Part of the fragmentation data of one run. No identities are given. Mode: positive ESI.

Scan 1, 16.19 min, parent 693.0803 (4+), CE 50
228.4300:999 228.3976:469 1378.6185:128 523.9207:120 1000.8307:118 402.6094:115 277.1027:105 292.6196:101

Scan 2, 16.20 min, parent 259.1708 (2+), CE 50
84.0807:999 228.4327:409 228.4010:300 84.0445:201 129.1022:151 174.6178:96 62.8176:95 184.4996:89 92.6660:82 131.6944:78

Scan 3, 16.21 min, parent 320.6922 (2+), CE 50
110.0713:999 84.0808:823 228.4170:628 223.1561:240 129.1023:236 82.6117:184 88.2411:140 80.5808:137 91.4753:136 135.9546:135 73.3759:132 101.8977:131 133.7296:125 76.9467:124

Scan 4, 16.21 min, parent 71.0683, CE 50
71.0683:999 44.6302:52

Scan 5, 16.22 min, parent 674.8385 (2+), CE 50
674.8401:999 228.4312:401 228.4023:305 171.0769:258 197.1038:234 143.0818:225 155.0816:211 607.6297:197 266.9150:192 172.1598:177 193.9559:176 666.3290:173 365.3130:167

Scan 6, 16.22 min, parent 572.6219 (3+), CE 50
228.4181:999 896.7096:110 447.7907:105

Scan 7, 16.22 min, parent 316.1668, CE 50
70.0648:999 269.9998:322 70.9936:319 132.1169:300

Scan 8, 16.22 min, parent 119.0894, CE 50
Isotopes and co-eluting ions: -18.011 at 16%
73.0840:999 103.0539:589 62.4110:557 86.8751:483 48.4756:463

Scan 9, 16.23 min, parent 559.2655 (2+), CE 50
228.4009:999 228.4333:941 129.1021:261

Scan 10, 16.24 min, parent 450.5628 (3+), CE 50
228.4087:999 600.6087:154 215.7449:151 357.3724:146 515.2355:145

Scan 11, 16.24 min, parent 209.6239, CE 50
70.0651:999 84.0443:773 84.0807:537 174.9717:296 58.0813:280 163.8438:264

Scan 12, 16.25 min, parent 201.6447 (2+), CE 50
228.4100:999 72.0807:794 84.0806:541 70.0650:235 55.0543:162 54.0852:128 60.0558:124 61.8230:112 95.0695:110

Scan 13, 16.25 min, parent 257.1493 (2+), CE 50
98.0963:999 228.4290:294 98.0602:286 70.0650:198 84.0808:183 228.3979:102 126.0562:86 112.1121:84 69.0129:75 239.6693:75 63.4894:70 94.6073:68 157.5113:65 72.7792:64

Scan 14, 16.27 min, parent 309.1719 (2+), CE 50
84.0805:999 129.1018:539 432.2198:344 70.0652:242 102.0546:166 228.4344:163 228.4091:159 175.1187:135 305.8648:130 67.1945:119 553.3019:118 128.2795:118 151.6647:117 392.4969:108

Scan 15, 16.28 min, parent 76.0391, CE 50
59.0677:999

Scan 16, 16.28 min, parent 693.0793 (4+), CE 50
228.4302:999 228.3991:600 330.8770:240

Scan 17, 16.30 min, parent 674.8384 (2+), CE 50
228.4244:999 674.8413:636 1135.5555:185 143.0814:159 294.0139:149 887.3827:140 568.2570:139 195.0612:138 197.1041:134 171.0778:123 281.4102:117 143.3725:97

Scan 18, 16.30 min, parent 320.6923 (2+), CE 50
84.0806:999 110.0713:919 129.1024:373 228.4266:353 223.1544:144 147.1146:123 130.0861:118 348.1607:113 150.3801:109 435.0052:107 134.6459:106 86.0966:105 147.9779:102 178.1336:101 355.8307:99 579.0005:95 92.7164:92 108.4500:85 104.2221:80

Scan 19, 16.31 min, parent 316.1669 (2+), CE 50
70.0648:999 228.4298:791 112.0861:318 158.0921:247 197.1039:224 320.7888:219 284.1837:214 242.1209:214 79.3285:204 81.8576:203

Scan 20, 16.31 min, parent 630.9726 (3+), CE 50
228.4018:999 228.4339:793 1426.5709:347 707.1984:286 896.8421:286

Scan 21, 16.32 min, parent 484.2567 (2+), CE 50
228.4082:999 484.2590:573 218.6280:356 829.6365:343 449.0776:313 251.1208:290 609.6530:289 116.7996:275 125.6843:251

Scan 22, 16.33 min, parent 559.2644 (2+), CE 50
228.4335:999 228.4017:958 1064.8359:275 857.2153:266 288.7911:259 1101.6339:235 373.3008:232 617.3623:221 180.0403:214 305.5414:211 155.9475:206 229.3959:202

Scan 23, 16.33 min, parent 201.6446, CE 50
72.0807:999 84.0808:744 70.0649:618 55.0543:272 51.9807:265

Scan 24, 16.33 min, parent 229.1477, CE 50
70.0650:999 84.0805:70

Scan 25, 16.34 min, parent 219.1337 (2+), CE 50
74.0600:999 60.0445:723 86.0964:715 228.4075:672 84.0807:484 72.0809:323 136.0763:320 56.0495:261 51.1491:190 243.1142:184 159.9909:179 69.7855:174

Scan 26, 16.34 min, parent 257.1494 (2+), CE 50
98.0964:999 228.4049:513 228.4370:245 84.0809:224 98.0604:214 70.0653:110 126.0547:89 112.4507:65 211.1443:64 93.5764:64 434.2415:63 82.9749:60 217.4093:55

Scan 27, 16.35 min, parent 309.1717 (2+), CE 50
84.0807:999 129.1019:811 228.4235:712 70.0652:430 432.2196:267 84.0443:155 304.1964:140 158.0916:135 340.4287:124

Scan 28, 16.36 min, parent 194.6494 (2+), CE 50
84.0808:999 228.4176:935 70.0651:323 313.6952:217 86.0962:207 223.9568:201 98.0603:199 217.0162:195 73.2119:174

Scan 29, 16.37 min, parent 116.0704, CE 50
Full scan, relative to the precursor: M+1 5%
70.0650:999 116.0705:207

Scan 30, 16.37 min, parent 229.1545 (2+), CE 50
70.0650:999 84.0806:83 229.1550:31

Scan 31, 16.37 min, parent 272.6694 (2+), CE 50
70.0649:999 84.0806:388 228.4125:231 282.8496:158 86.7215:153 312.4198:150 128.8149:146 398.0428:144 156.8535:144 97.1960:141 71.1992:138

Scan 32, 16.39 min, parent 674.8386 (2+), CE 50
228.4169:999 674.8383:249 844.6907:117 689.8734:114 345.8658:102 197.1038:102 394.8195:97 171.0748:95

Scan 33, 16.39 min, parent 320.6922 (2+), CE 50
84.0806:999 110.0709:886 228.4119:530 129.1019:368 178.1347:239 83.6356:171 508.3296:156 288.5179:149

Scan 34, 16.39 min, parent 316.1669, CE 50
70.0650:999 226.9174:321 205.2338:308 142.8801:294

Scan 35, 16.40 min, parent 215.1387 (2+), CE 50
70.0650:999 228.4172:150 215.1385:37 72.0809:21

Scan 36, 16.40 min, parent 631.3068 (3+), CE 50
228.4170:999 795.9188:174 667.8323:160 301.4810:150 252.8781:139 283.0549:138 243.4746:133

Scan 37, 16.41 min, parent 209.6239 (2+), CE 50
228.4172:999 70.0651:252 84.0444:130 84.0809:127 79.2792:70 69.3947:63 113.4928:57 60.5713:55

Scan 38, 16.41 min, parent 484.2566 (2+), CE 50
228.4176:999 357.1831:102 187.1089:77 266.2028:73 562.8394:72

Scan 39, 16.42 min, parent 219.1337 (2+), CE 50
228.4180:999 74.0600:797 86.0966:436 60.0445:410 72.0808:299 132.1017:209 56.0495:192 135.0801:179 136.0752:164 67.2054:164 61.8560:152 84.0807:149 63.8341:141 63.7258:139 85.4116:137

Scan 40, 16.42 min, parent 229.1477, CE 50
70.0650:999 84.0805:58

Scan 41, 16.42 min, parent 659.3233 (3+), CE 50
228.4065:999 911.9354:542 1351.2321:378 1481.8391:335 225.3418:324 1137.1342:311 233.3930:303

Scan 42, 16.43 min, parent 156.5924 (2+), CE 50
110.0711:999 70.0651:282 83.0602:209 93.0446:145 60.0556:115 228.4295:105 82.0525:94 175.1188:92 228.3988:67 130.0974:54 111.0746:51 95.0608:51 116.0711:47 156.5934:36 120.8003:32 76.4017:30 52.7615:30 72.0807:29 67.6171:26

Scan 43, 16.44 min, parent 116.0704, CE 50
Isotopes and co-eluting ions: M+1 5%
70.0650:999 116.0705:203

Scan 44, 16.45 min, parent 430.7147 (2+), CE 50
228.4246:999 130.0865:369 115.8874:366 228.3614:318 463.6473:294 137.5717:288 124.4368:286 92.2442:274

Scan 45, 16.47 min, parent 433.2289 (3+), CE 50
228.4062:999 228.4375:287 581.4708:165

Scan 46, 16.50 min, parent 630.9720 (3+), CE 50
228.4102:999 1128.8723:779 1482.4402:709 1670.4072:706 468.3718:611 179.3897:572

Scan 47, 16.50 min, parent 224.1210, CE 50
84.0809:999 136.0762:532 110.0720:452 70.9453:280

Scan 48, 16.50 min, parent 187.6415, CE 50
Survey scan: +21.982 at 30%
84.0808:999 70.0650:388 106.2174:197 51.3266:165 70.9194:157

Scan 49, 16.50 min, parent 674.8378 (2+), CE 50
228.4286:999 228.3734:463 761.4860:366 1023.2557:300 715.3513:267

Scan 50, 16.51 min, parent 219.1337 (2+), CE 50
74.0600:999 228.4134:759 86.0966:719 60.0444:572 84.0809:388 72.0807:382 56.0493:299 132.1014:237 121.8505:200 84.2817:197 118.8490:190 155.7491:183 253.8446:182 177.9821:180 63.2509:180 54.0160:171

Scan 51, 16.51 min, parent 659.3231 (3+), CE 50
228.4170:999 911.9479:248 911.4484:190 195.4780:152 1142.0624:138 862.6202:132 263.0338:127

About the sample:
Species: Escherichia coli
Instrument: Thermo Orbitrap Exploris 240
Time: 0 h
Material: culture supernatant
Dose: 4x MIC
Strain: clinical isolate
Project: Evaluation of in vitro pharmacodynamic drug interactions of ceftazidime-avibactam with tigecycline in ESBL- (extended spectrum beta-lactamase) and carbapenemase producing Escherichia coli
